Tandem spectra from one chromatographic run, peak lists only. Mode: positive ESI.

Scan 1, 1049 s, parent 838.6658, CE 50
Peak m/z | abundance
:-: | :-:
458.7695 | 86
237.4243 | 81
110.0711 | 100
96.5611 | 83
96.0983 | 84

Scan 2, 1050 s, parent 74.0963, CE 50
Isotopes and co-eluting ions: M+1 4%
Peak m/z | abundance
:-: | :-:
74.0964 | 100
46.0651 | 11

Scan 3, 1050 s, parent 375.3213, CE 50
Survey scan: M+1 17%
Peak m/z | abundance
:-: | :-:
166.4566 | 100
124.7037 | 81
82.2190 | 88

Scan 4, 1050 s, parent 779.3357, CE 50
Peak m/z | abundance
:-: | :-:
4419.5142 | 100
783.5069 | 92

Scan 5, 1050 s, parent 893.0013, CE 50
Peak m/z | abundance
:-: | :-:
884.3470 | 99
862.3214 | 94
827.1941 | 96
562.8474 | 100
430.0970 | 84

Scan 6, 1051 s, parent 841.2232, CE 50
Peak m/z | abundance
:-: | :-:
664.0135 | 100

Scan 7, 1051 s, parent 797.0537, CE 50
Peak m/z | abundance
:-: | :-:
794.8494 | 71
781.3336 | 72
774.1179 | 79
736.9929 | 76
718.2495 | 100
696.3660 | 72
690.7160 | 85
654.3477 | 82
615.8511 | 69
614.8148 | 93
607.4256 | 66
596.9180 | 90
525.0079 | 73
514.4803 | 85
480.3324 | 87
443.0750 | 78
402.9506 | 82

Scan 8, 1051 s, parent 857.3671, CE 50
Peak m/z | abundance
:-: | :-:
808.9137 | 83
770.4684 | 97
715.6708 | 100
684.5455 | 99
680.3940 | 93
608.7463 | 98
601.7817 | 99
556.7902 | 81
542.5911 | 95
527.4647 | 84
501.5474 | 97
500.6771 | 79
458.9732 | 91
454.7928 | 85
418.2062 | 90
416.3871 | 79
414.0646 | 86
411.2431 | 84

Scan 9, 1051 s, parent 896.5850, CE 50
Peak m/z | abundance
:-: | :-:
877.4393 | 30
592.8326 | 28
579.3508 | 30
129.1026 | 36
120.0809 | 35
110.0716 | 100

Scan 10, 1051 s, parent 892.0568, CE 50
Peak m/z | abundance
:-: | :-:
772.7743 | 18
129.1027 | 36
120.0805 | 28
110.0714 | 100

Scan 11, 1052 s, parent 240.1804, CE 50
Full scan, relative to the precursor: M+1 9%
Peak m/z | abundance
:-: | :-:
223.8015 | 92
221.1548 | 89
201.1839 | 82
176.9375 | 100
163.2146 | 80
157.0282 | 81
138.0740 | 81
136.8538 | 85
120.0457 | 83
114.9065 | 80
108.1112 | 82
92.8837 | 91
83.9637 | 81
80.0822 | 87
63.9359 | 89
59.0104 | 79
56.9342 | 93
55.0019 | 88

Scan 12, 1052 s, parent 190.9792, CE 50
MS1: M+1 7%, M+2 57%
Peak m/z | abundance
:-: | :-:
141.5396 | 55
105.9629 | 100

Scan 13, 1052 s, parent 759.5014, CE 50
Peak m/z | abundance
:-: | :-:
735.9826 | 45
313.1548 | 43
110.0708 | 100
86.0963 | 48

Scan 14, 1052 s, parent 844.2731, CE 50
Peak m/z | abundance
:-: | :-:
129.1023 | 55
120.0806 | 30
116.4312 | 18
110.0711 | 100

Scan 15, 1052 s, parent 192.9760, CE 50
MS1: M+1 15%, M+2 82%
Peak m/z | abundance
:-: | :-:
182.7925 | 83
172.5909 | 100
170.8112 | 93
107.9600 | 97
71.2324 | 88
57.8695 | 86
48.1666 | 88
47.1463 | 86

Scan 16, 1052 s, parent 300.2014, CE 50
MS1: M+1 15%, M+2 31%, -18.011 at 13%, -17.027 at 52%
Peak m/z | abundance
:-: | :-:
297.8448 | 87
239.5065 | 95
100.4119 | 89
94.2603 | 100
89.0598 | 96
62.6703 | 87
55.9764 | 91

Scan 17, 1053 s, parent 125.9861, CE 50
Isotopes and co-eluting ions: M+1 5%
Peak m/z | abundance
:-: | :-:
108.0445 | 100
103.0469 | 35
56.9268 | 32

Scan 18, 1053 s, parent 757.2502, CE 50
Peak m/z | abundance
:-: | :-:
440.3535 | 100

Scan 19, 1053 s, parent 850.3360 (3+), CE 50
Peak m/z | abundance
:-: | :-:
418.0533 | 97
204.4751 | 100

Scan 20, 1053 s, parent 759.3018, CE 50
Peak m/z | abundance
:-: | :-:
419.2545 | 60
242.0408 | 45
110.0714 | 100
84.0808 | 62

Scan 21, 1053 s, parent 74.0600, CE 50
Peak m/z | abundance
:-: | :-:
46.0651 | 100

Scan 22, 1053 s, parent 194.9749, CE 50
Peak m/z | abundance
:-: | :-:
156.8990 | 21
136.0480 | 19
89.0599 | 51
45.0334 | 100

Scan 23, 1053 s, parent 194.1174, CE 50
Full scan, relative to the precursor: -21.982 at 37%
Peak m/z | abundance
:-: | :-:
194.1178 | 63
135.0441 | 100
114.1566 | 9
107.0491 | 21
58.0652 | 28

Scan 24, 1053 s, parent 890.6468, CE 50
Peak m/z | abundance
:-: | :-:
439.2578 | 99
426.0863 | 100

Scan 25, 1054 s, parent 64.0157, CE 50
Peak m/z | abundance
:-: | :-:
57.1327 | 98
55.5337 | 100
52.6712 | 88

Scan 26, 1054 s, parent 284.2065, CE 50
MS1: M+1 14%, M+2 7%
Peak m/z | abundance
:-: | :-:
246.8101 | 74
228.4347 | 78
191.1122 | 76
143.5583 | 100
88.8331 | 76
78.5133 | 73
76.7578 | 78
74.3281 | 80

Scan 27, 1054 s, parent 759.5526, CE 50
Peak m/z | abundance
:-: | :-:
240.0292 | 73
110.0717 | 100
108.0457 | 72

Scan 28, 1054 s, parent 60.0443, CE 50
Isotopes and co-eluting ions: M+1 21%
Peak m/z | abundance
:-: | :-:
60.0443 | 100
43.0178 | 37
42.0337 | 2
41.0439 | 1

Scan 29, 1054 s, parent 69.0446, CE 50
Peak m/z | abundance
:-: | :-:
69.0447 | 100
63.9113 | 9
59.4225 | 9
48.5863 | 9
43.1672 | 8

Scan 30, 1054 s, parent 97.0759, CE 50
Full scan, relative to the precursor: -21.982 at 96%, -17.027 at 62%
Peak m/z | abundance
:-: | :-:
97.0758 | 100
74.2700 | 13
62.1230 | 10
55.1369 | 11
49.0762 | 11
44.4787 | 12
42.4513 | 10

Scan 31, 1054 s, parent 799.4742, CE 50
Peak m/z | abundance
:-: | :-:
733.4198 | 53
544.1130 | 42
512.9038 | 53
481.8339 | 41
474.5206 | 39
110.0715 | 100
86.0962 | 44

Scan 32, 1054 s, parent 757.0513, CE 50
Peak m/z | abundance
:-: | :-:
524.8816 | 59
110.0712 | 100
97.9092 | 58
95.1564 | 59

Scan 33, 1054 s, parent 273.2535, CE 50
Peak m/z | abundance
:-: | :-:
216.1449 | 90
181.1768 | 94
146.1099 | 100

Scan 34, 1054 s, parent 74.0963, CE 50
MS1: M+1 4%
Peak m/z | abundance
:-: | :-:
74.0964 | 100
46.0650 | 10

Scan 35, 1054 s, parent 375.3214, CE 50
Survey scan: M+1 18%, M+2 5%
Peak m/z | abundance
:-: | :-:
170.2472 | 95
125.8175 | 95
90.9009 | 91
82.9573 | 100

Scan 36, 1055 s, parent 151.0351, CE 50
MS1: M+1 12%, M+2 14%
Peak m/z | abundance
:-: | :-:
128.0191 | 100
123.0406 | 37
110.0085 | 54
103.8646 | 30
94.0578 | 35
82.0142 | 55
73.0538 | 32
71.8961 | 29
68.9822 | 53
45.0335 | 81

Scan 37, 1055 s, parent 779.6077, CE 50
Peak m/z | abundance
:-: | :-:
750.6375 | 100

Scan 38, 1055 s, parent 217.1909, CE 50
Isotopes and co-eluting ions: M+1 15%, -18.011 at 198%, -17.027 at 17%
Peak m/z | abundance
:-: | :-:
125.5756 | 100
80.1597 | 96
65.9366 | 98

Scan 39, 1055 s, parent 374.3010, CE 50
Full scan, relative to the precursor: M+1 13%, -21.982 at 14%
Peak m/z | abundance
:-: | :-:
341.1659 | 75
237.9223 | 78
128.3276 | 87
68.5249 | 79
58.2305 | 69
57.6104 | 100

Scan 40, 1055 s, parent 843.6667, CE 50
Peak m/z | abundance
:-: | :-:
494.3894 | 48
110.0717 | 100
107.9010 | 48
104.0516 | 42

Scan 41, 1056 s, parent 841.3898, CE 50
Peak m/z | abundance
:-: | :-:
772.0560 | 89
771.6946 | 95
727.3451 | 94
713.9134 | 83
673.5304 | 94
670.0695 | 82
657.8598 | 98
635.7610 | 83
522.1084 | 83
508.5452 | 95
502.9892 | 85
487.7735 | 100
469.0817 | 79
449.1637 | 85

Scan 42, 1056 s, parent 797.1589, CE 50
Peak m/z | abundance
:-: | :-:
560.3289 | 34
258.1573 | 30
110.0716 | 100
86.0963 | 63
84.0807 | 55

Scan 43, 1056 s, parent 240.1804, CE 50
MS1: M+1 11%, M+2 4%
Peak m/z | abundance
:-: | :-:
67.6195 | 100
60.0591 | 95

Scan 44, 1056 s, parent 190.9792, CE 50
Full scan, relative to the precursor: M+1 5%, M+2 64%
Peak m/z | abundance
:-: | :-:
155.2749 | 44
140.7286 | 44
105.9633 | 100
94.1719 | 51
73.3566 | 52

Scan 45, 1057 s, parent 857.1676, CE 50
Peak m/z | abundance
:-: | :-:
664.7537 | 100
608.0883 | 99

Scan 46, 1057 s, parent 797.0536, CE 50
Peak m/z | abundance
:-: | :-:
432.0744 | 34
206.0586 | 33
203.2449 | 35
158.9408 | 33
138.0169 | 34
110.0714 | 100

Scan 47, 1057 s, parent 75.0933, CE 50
Peak m/z | abundance
:-: | :-:
70.3980 | 21
47.0684 | 100
46.0650 | 80
45.7576 | 21

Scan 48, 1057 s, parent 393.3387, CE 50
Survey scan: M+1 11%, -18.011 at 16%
Peak m/z | abundance
:-: | :-:
322.2537 | 100
251.1668 | 28
250.1589 | 33
125.1433 | 28
112.0672 | 30

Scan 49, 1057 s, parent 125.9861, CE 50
Peak m/z | abundance
:-: | :-:
122.7694 | 52
108.0442 | 100
70.9087 | 47
62.6614 | 44
59.9263 | 48
50.2373 | 45
49.1282 | 47

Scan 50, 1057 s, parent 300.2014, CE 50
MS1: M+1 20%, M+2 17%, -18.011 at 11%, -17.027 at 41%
Peak m/z | abundance
:-: | :-:
280.2053 | 61
228.4257 | 100
112.5042 | 61
73.4337 | 59

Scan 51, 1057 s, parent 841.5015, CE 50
Peak m/z | abundance
:-: | :-:
302.6754 | 35
222.9987 | 28
142.0164 | 30
129.9758 | 36
110.0713 | 100

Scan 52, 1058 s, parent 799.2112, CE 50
Peak m/z | abundance
:-: | :-:
377.0908 | 100
219.6479 | 88
178.8478 | 82
125.7705 | 98
89.4049 | 83
85.0353 | 86

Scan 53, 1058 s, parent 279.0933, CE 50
Peak m/z | abundance
:-: | :-:
279.0917 | 100
54.5774 | 56

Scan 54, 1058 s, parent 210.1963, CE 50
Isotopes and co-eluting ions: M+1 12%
Peak m/z | abundance
:-: | :-:
124.1851 | 100
79.5523 | 88
76.9319 | 97
55.4557 | 88
52.7536 | 88

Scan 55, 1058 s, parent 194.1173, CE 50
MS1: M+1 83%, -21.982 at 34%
Peak m/z | abundance
:-: | :-:
194.1179 | 78
135.0437 | 100
128.0526 | 10
107.0491 | 31
58.0651 | 41

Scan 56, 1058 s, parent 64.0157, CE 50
Peak m/z | abundance
:-: | :-:
40.2261 | 100

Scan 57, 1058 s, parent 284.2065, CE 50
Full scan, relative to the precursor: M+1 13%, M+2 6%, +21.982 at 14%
Peak m/z | abundance
:-: | :-:
175.1059 | 92
165.9915 | 100
153.5732 | 96
88.7904 | 100
69.2608 | 83
56.3767 | 87
55.6595 | 89
53.3450 | 89

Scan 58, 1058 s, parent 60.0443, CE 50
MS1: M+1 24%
Peak m/z | abundance
:-: | :-:
60.0443 | 100
43.0178 | 34
42.0337 | 2

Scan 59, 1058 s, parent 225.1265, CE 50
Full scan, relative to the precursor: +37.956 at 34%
Peak m/z | abundance
:-: | :-:
215.6358 | 59
155.0432 | 59
150.7834 | 65
127.6050 | 60
90.2508 | 75
67.7299 | 61
63.3254 | 63
62.0809 | 66
58.0652 | 100
56.8490 | 58

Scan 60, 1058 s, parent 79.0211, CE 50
Peak m/z | abundance
:-: | :-:
79.0213 | 100
61.4824 | 23

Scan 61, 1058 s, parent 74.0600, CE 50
Peak m/z | abundance
:-: | :-:
46.0650 | 100

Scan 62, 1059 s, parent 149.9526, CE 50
Peak m/z | abundance
:-: | :-:
79.4529 | 100
77.4686 | 100

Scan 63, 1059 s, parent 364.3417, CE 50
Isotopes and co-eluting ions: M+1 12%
Peak m/z | abundance
:-: | :-:
173.9824 | 83
157.2339 | 100
145.1655 | 78
137.4777 | 87
137.2403 | 85
88.8762 | 90

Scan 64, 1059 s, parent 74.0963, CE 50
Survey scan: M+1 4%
Peak m/z | abundance
:-: | :-:
74.0964 | 100
46.0651 | 10

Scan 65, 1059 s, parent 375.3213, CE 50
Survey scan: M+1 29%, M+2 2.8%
Peak m/z | abundance
:-: | :-:
128.2477 | 100
100.8302 | 97
75.4732 | 80

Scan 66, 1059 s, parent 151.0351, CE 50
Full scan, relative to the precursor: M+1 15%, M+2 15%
Peak m/z | abundance
:-: | :-:
128.0199 | 86
82.0138 | 48
67.0528 | 32
45.0334 | 100

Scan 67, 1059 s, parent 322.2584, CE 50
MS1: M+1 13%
Peak m/z | abundance
:-: | :-:
203.3857 | 93
135.8750 | 100
115.2043 | 90
98.4156 | 90
81.2675 | 99
56.5171 | 83

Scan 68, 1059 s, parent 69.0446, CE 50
Peak m/z | abundance
:-: | :-:
69.0447 | 100
58.1419 | 9
50.5370 | 8
47.1678 | 10
45.0982 | 9
41.2387 | 9

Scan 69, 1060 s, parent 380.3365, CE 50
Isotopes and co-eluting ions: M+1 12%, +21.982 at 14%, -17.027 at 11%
Peak m/z | abundance
:-: | :-:
314.0646 | 97
269.6132 | 100
106.0970 | 100
94.8144 | 84
61.5862 | 77
52.0264 | 87
51.4616 | 79

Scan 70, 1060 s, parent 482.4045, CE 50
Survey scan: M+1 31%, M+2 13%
Peak m/z | abundance
:-: | :-:
301.3062 | 100
262.3552 | 85
244.2665 | 87
93.4562 | 89
73.4527 | 91
60.4088 | 88

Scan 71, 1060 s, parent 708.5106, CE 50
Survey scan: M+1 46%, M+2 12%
Peak m/z | abundance
:-: | :-:
607.3896 | 51
551.3259 | 83
495.2667 | 100
439.2036 | 57
383.1412 | 62
338.3324 | 14
327.0762 | 87

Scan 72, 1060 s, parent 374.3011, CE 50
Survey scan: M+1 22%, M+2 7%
Peak m/z | abundance
:-: | :-:
157.2142 | 82
140.7706 | 86
118.6258 | 98
111.7645 | 86
110.4484 | 78
68.5680 | 82
66.9810 | 100
62.4082 | 96
58.8568 | 77

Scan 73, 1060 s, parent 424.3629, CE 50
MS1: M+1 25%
Peak m/z | abundance
:-: | :-:
398.5046 | 70
228.4250 | 100
117.9818 | 64
105.4233 | 67

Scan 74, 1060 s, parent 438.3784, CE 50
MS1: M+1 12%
Peak m/z | abundance
:-: | :-:
103.2159 | 84
89.0594 | 100
80.3943 | 81
58.6475 | 87
55.9553 | 85
54.0343 | 79
51.1845 | 76

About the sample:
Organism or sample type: Homo sapiens (uninfected)
Mass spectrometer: Thermo Orbitrap Exploris 240
Run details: dose: 41 µM; material: red blood cells; time: 12 h; health: uninfected; chromatography: HILIC; Atlantis Premier BEH Z-HILIC (100 x 2.1mm, 1.7um)
Data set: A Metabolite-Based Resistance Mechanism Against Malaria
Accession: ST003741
